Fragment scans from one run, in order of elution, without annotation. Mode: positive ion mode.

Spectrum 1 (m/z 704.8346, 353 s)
702.335 8
686.569 16
627.494 1
503.500 1
186.077 1
185.076 48
184.073 100
166.063 1
125.000 8
86.098 3

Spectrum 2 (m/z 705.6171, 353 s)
703.329 5
687.568 11
186.078 26
185.076 52
184.073 100
124.999 4
86.098 2

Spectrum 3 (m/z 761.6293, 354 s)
703.575 100
184.073 20

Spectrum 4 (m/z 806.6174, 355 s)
803.997 20
747.485 4
623.496 5
526.327 3
520.339 6
184.073 100
125.000 7
86.098 3

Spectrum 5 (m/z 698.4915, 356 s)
698.499 91
681.469 100
638.188 4
561.388 4
547.396 94
529.392 25
413.327 50
395.326 6
267.266 13
119.086 14

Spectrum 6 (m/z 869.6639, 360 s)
869.656 15
838.533 1
811.601 4
810.465 1
809.591 2
809.489 2
805.543 1
782.568 100
500.319 1
184.073 9

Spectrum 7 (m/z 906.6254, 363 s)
889.572 26
629.541 100
628.538 38
627.535 24
343.309 2
342.309 4
341.304 4

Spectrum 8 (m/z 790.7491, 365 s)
732.554 100
404.385 32
386.380 2
369.351 69
184.072 17

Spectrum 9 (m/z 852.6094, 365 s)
852.611 100
833.526 2
826.540 2
808.591 6
808.571 7
807.582 15
794.566 56
793.471 2
185.074 3
184.075 9

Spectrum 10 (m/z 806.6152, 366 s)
803.999 41
550.330 5
496.340 11
185.167 7
185.065 10
184.965 5
184.856 10
184.072 100
125.000 11
86.097 5

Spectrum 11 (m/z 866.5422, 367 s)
828.556 2
808.576 100
807.570 17
185.075 2
184.072 8

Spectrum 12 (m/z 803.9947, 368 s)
784.581 31
783.570 70
782.604 19
782.559 26
782.533 11
745.476 30
220.182 7
219.174 10
185.080 19
184.074 100

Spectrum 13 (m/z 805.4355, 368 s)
803.034 2
787.596 3
782.572 11
781.605 2
746.478 4
622.487 3
621.507 3
184.072 100
166.064 3
125.000 3

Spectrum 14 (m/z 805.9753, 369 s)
803.999 23
623.502 3
550.326 4
496.339 7
478.326 3
185.167 3
184.961 6
184.072 100
124.999 10
86.097 4

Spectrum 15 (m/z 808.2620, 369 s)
805.997 11
497.341 2
186.077 20
185.075 42
184.072 100
125.000 8
86.098 4

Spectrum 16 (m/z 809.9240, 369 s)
806.996 9
187.080 5
186.077 35
185.076 50
184.073 100
125.000 4

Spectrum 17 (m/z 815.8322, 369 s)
808.575 24
807.571 100
806.568 93
185.075 2
184.073 18

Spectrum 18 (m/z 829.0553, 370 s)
829.051 10
808.574 5
807.573 11
806.571 7
770.481 100
769.476 54
646.487 77
645.483 62
624.502 8
623.506 6

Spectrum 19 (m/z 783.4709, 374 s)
781.075 18
527.330 2
497.342 5
496.338 4
185.075 38
184.962 5
184.073 100
125.000 9
86.098 4

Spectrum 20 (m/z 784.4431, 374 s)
782.076 12
497.342 2
186.077 27
185.076 55
184.073 100
125.000 6
86.098 2

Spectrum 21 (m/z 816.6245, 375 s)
816.612 29
783.571 3
782.570 5
758.568 100
184.073 13

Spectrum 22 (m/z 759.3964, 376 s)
757.152 22
576.505 3
497.343 5
496.339 3
185.074 39
184.960 6
184.857 6
184.072 100
125.000 11
86.097 5

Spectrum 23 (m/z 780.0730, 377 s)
760.576 44
759.569 100
758.570 59
721.478 99
597.483 75
575.504 19
185.076 5
184.073 35
146.982 8

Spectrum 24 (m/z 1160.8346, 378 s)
1160.839 58
805.555 25
804.550 47
783.572 17
782.565 38
781.553 55
780.546 100
759.575 32
758.567 58
184.073 9

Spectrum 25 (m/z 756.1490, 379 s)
754.220 3
615.546 12
575.507 2
185.085 3
185.074 3
184.073 100
125.001 2

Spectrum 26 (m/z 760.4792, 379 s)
758.151 15
498.344 3
497.342 3
186.077 35
185.075 57
184.072 100
125.000 7
86.098 3

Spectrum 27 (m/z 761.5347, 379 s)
759.150 7
187.081 6
186.078 39
185.077 51
184.073 100
125.000 3

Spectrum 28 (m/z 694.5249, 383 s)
694.534 46
579.533 100
553.499 13
407.261 2
327.285 1
185.081 1
184.077 3

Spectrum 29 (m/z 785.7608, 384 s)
783.085 19
602.522 3
523.359 5
522.356 3
185.075 41
184.961 4
184.073 100
125.000 9
86.097 4

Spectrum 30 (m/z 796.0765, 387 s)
796.078 13
794.035 3
786.589 4
785.586 64
784.585 72
748.494 8
747.494 9
624.506 6
623.500 7
184.073 100

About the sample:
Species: Mus musculus
Run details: strain: C57BL/6; time: 16 weeks of age; material: plasma; treatment: high-fat diet plus streptozotocin
Title: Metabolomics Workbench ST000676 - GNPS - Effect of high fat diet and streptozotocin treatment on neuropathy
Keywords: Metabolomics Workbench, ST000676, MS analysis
